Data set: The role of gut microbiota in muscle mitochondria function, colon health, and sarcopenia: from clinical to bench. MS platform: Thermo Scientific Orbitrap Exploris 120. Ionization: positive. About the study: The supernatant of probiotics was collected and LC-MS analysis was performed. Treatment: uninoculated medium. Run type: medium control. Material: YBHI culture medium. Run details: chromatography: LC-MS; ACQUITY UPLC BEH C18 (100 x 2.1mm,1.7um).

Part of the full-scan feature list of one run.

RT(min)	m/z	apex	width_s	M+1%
4.33	507.2	6.9e5	3	-
4.33	440.7	5.7e5	4	-
4.33	696.4	4.6e5	3	-
4.33	727.4	3.9e5	5	52
4.33	704.9	3.3e5	4	-
4.34	348.1	3.4e6	4	-
4.34	598.3	2.1e6	5	-
4.34	693.2	2.0e6	3	27
4.34	487.3	1.7e6	3	-
4.34	309.2	1.2e6	4	-
4.34	504.3	1.1e6	3	-
4.34	572.3	8.6e5	3	-
4.34	566.3	7.5e5	4	29
4.34	612.3	7.3e5	5	29
4.34	354.2	6.7e5	3	-
4.34	489.3	6.7e5	3	-
4.34	417.2	6.1e5	3	-
4.34	639.3	6.1e5	3	-
4.34	637.3	5.8e5	2	-
4.34	334.1	5.8e5	8	-
4.34	447.2	4.4e5	7	-
4.34	686.3	3.8e5	4	-
4.34	853.3	3.7e5	5	-
4.34	704.4	3.4e5	4	35
4.34	448.2	3.4e5	5	-
4.34	659.3	3.2e5	4	-
4.34	515.3	3.2e5	5	-
4.34	370.1	3.1e5	4	-
4.34	407.2	3.0e5	9	-
4.35	380.2	3.8e6	3	13
4.35	234.1	2.7e6	4	-
4.35	738.4	2.5e6	4	39
4.35	738.9	2.3e6	3	-
4.35	275.2	2.2e6	4	-
4.35	770.3	1.9e6	4	42
4.35	533.2	1.6e6	3	-
4.35	290.1	1.5e6	3	-
4.35	374.2	1.3e6	3	-
4.35	245.1	1.1e6	3	-
4.35	528.2	1.0e6	2	-
4.35	310.2	1.0e6	4	23
4.35	492.8	9.5e5	4	24
4.35	136.6	8.4e5	3	-
4.35	319.2	8.2e5	8	-
4.35	302.2	8.0e5	3	-
4.35	474.2	7.1e5	4	-
4.35	418.2	7.1e5	4	-
4.35	370.2	4.3e5	4	-
4.35	315.2	4.2e5	3	-
4.35	617.3	4.2e5	4	-
4.35	492.2	3.7e5	6	-
4.35	493.3	3.7e5	5	-
4.35	470.3	3.4e5	3	-
4.35	452.2	3.4e5	3	-
4.35	342.1	3.3e5	8	-
4.35	732.3	3.1e5	5	-
4.35	701.3	2.7e5	3	-
4.35	607.8	2.4e5	3	-
4.37	435.2	2.6e6	3	19
4.37	541.2	6.1e5	3	-
4.37	562.2	4.5e5	5	-
4.37	324.1	4.1e5	6	-
4.37	374.7	4.1e5	3	-
4.37	83.1	3.4e5	3	-
4.37	796.4	3.1e5	4	-
4.37	819.4	2.4e5	4	-
4.38	363.2	1.5e6	4	31
4.38	280.1	1.4e6	26	-
4.38	481.2	1.2e6	3	-
4.38	527.2	7.7e5	3	52
4.38	809.4	7.3e5	4	-
4.38	486.7	7.1e5	3	-
4.38	472.2	6.0e5	3	-
4.38	257.7	4.0e5	4	-
4.38	535.2	3.8e5	5	-
4.38	722.8	3.2e5	4	43
4.39	730.9	1.8e6	5	24
4.39	731.4	1.4e6	5	-
4.39	361.2	1.0e6	3	-
4.39	443.3	9.6e5	5	-
4.39	456.2	8.6e5	3	-
4.39	570.3	8.5e5	7	-
4.39	420.7	6.0e5	6	-
4.39	371.7	5.5e5	4	-
4.39	713.3	5.3e5	5	36
4.39	769.3	5.2e5	3	-
4.39	174.1	4.8e5	13	-
4.39	385.7	4.2e5	3	-
4.39	653.1	3.9e5	4	-
4.39	538.2	3.7e5	3	38
4.39	436.7	3.5e5	4	-
4.39	320.1	3.3e5	5	31
4.39	528.8	3.3e5	5	-
4.39	340.1	3.1e5	4	-
4.39	713.9	2.9e5	3	-
4.39	256.0	2.7e5	3	-
4.40	294.2	3.5e6	26	14
4.40	647.3	2.4e6	3	30
4.40	293.1	2.1e6	8	-
4.40	219.1	1.6e6	3	25
4.40	235.1	1.5e6	22	12
4.40	543.2	1.1e6	3	-
4.40	446.2	6.7e5	4	-
4.40	192.1	6.1e5	9	-
4.40	627.3	5.2e5	5	-
4.40	178.1	4.7e5	9	-
4.40	782.3	4.5e5	4	32
4.40	268.1	3.8e5	11	-
4.40	669.2	3.0e5	4	-
4.40	250.1	2.9e5	11	-
4.40	577.8	2.8e5	5	-
4.40	183.1	2.5e5	12	-
4.41	225.1	6.9e5	5	-
4.41	824.3	4.7e5	3	-
4.41	331.2	4.4e5	3	-
4.41	578.3	3.4e5	4	-
4.42	431.2	2.3e6	3	-
4.42	599.2	1.6e6	3	-
4.42	328.1	1.3e6	18	-
4.42	638.2	1.1e6	3	-
4.42	506.2	9.2e5	3	-
4.42	488.2	8.5e5	3	-
4.42	658.3	5.8e5	4	-
4.42	466.2	5.5e5	3	-
4.42	645.2	5.2e5	3	-
4.42	172.1	2.4e5	5	-
4.43	404.2	2.2e6	3	-
4.43	674.3	2.1e6	4	-
4.43	531.2	2.1e6	3	-
4.43	394.2	1.8e6	3	15
4.43	282.1	7.5e5	13	-
4.43	403.2	7.2e5	7	-
4.43	329.2	5.8e5	7	-
4.43	473.3	5.8e5	3	-
4.43	560.3	4.3e5	5	-
4.43	558.3	4.1e5	3	-
4.43	630.1	3.9e5	5	-
4.43	479.7	3.8e5	3	-
4.43	833.4	3.4e5	3	44
4.43	560.0	3.4e5	5	-
4.43	849.4	3.3e5	5	-
4.43	818.8	3.0e5	3	-
4.44	391.1	3.2e6	3	15
4.44	662.3	2.8e6	3	35
4.44	261.2	1.3e6	3	-
4.44	600.2	1.1e6	4	-
4.44	619.3	8.8e5	3	40
4.44	510.2	6.2e5	3	-
4.44	858.4	3.7e5	3	42
4.44	509.7	3.6e5	3	-
4.44	431.7	3.5e5	4	-
4.44	696.2	3.5e5	3	-
4.44	331.7	3.3e5	3	-
4.44	818.3	2.8e5	3	42
4.45	335.2	1.9e6	4	13
4.45	266.2	1.8e6	5	15
4.45	419.2	1.4e6	4	-
4.45	862.4	1.2e6	3	49
4.45	776.4	9.1e5	3	-
4.45	775.9	8.9e5	3	43
4.45	1097.5	8.8e5	3	52
4.45	147.1	6.8e5	5	-
4.45	544.2	4.8e5	3	-
4.45	455.7	2.9e5	5	-
4.47	424.2	9.7e5	4	-
4.47	504.2	7.8e5	3	-
4.47	586.3	6.2e5	6	35
4.47	649.3	5.5e5	3	32
4.47	390.2	5.0e5	3	-
4.47	443.7	4.2e5	5	-
4.47	643.3	3.7e5	3	-
4.47	690.9	3.7e5	3	43
4.47	582.2	3.3e5	3	-
4.47	762.4	3.3e5	3	42
4.47	305.1	3.2e5	5	-
4.47	587.0	3.1e5	4	-
4.47	814.3	3.1e5	4	-
4.47	626.2	2.9e5	3	-
4.47	762.9	2.8e5	3	-
4.47	789.3	2.6e5	4	-
4.48	522.2	3.6e6	3	21
4.48	439.2	2.8e6	3	17
4.48	277.2	2.5e6	3	19
4.48	555.2	2.3e6	3	26
4.48	438.2	1.4e6	7	-
4.48	425.1	1.2e6	4	14
4.48	586.7	7.9e5	5	-
4.48	660.2	6.4e5	3	-
4.48	739.3	6.3e5	3	34
4.48	433.2	5.0e5	6	-
4.48	527.1	4.6e5	3	-
4.48	491.2	4.5e5	5	-
4.48	559.2	4.4e5	4	-
4.48	662.8	4.2e5	5	-
4.48	477.2	4.0e5	5	-
4.48	516.2	3.9e5	3	-
4.48	399.1	3.7e5	3	-
4.48	747.3	3.4e5	7	-
4.48	401.2	3.0e5	3	-
4.49	488.1	1.9e6	3	-
